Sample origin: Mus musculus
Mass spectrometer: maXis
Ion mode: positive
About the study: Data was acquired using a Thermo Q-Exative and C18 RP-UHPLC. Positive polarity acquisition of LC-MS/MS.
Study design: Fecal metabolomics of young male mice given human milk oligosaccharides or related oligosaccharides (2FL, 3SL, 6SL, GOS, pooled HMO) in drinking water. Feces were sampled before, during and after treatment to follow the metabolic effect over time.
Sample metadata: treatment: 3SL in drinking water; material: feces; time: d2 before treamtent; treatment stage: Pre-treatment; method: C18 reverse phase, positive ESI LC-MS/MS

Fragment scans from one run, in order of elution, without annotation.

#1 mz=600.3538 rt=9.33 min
|peak_mz|rel_int|
|---:|---:|
|103.032|60|
|108.078|50|
|175.121|65|
|361.158|51|
|505.308|81|
|563.334|43|
|576.018|53|
|580.679|83|
|593.316|44|
|600.353|999|

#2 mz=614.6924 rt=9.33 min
|peak_mz|rel_int|
|---:|---:|
|89.051|47|
|117.084|60|
|313.177|47|
|375.191|50|
|389.227|86|
|447.261|96|
|475.263|60|
|505.305|69|
|590.683|50|
|614.693|999|

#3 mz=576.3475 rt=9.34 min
|peak_mz|rel_int|
|---:|---:|
|133.080|81|
|161.069|68|
|175.124|119|
|184.879|104|
|374.203|68|
|375.172|75|
|433.218|69|
|447.264|66|
|460.253|82|
|576.346|999|

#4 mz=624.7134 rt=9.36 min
|peak_mz|rel_int|
|---:|---:|
|117.083|45|
|305.140|28|
|393.945|30|
|432.252|29|
|505.306|32|
|539.977|38|
|621.992|210|
|622.686|35|
|623.001|69|
|624.712|999|

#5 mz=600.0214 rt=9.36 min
|peak_mz|rel_int|
|---:|---:|
|117.087|51|
|303.126|45|
|313.179|65|
|361.162|54|
|389.232|68|
|419.227|48|
|505.306|76|
|511.304|57|
|580.673|45|
|600.020|999|

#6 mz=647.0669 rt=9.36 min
|peak_mz|rel_int|
|---:|---:|
|117.084|714|
|331.182|365|
|389.223|528|
|407.200|360|
|447.261|574|
|505.289|999|
|624.704|709|
|625.046|563|
|644.036|382|
|644.384|509|

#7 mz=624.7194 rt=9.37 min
|peak_mz|rel_int|
|---:|---:|
|117.084|39|
|175.126|35|
|331.192|28|
|389.233|30|
|447.273|35|
|539.981|30|
|549.326|26|
|622.000|127|
|623.006|29|
|624.718|999|

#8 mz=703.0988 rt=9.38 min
|peak_mz|rel_int|
|---:|---:|
|117.086|27|
|133.081|25|
|157.115|20|
|175.124|19|
|381.217|18|
|479.262|18|
|695.425|22|
|700.406|24|
|701.083|19|
|703.099|999|

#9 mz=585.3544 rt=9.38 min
|peak_mz|rel_int|
|---:|---:|
|99.037|51|
|185.880|89|
|433.219|77|
|491.268|52|
|517.313|49|
|561.344|54|
|561.446|52|
|566.011|49|
|582.371|65|
|585.355|999|

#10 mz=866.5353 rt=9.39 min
|peak_mz|rel_int|
|---:|---:|
|175.124|29|
|505.314|23|
|679.413|22|
|810.163|41|
|810.495|41|
|811.153|26|
|830.514|31|
|831.529|29|
|838.031|25|
|866.538|999|

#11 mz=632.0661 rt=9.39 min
|peak_mz|rel_int|
|---:|---:|
|117.085|733|
|305.143|548|
|380.225|683|
|389.235|999|
|396.218|710|
|447.275|751|
|505.310|685|
|610.713|582|
|629.379|578|
|629.713|844|

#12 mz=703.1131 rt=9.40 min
|peak_mz|rel_int|
|---:|---:|
|89.057|18|
|117.086|35|
|133.081|17|
|177.108|24|
|521.312|16|
|649.073|16|
|671.928|17|
|683.408|17|
|700.773|17|
|703.113|999|
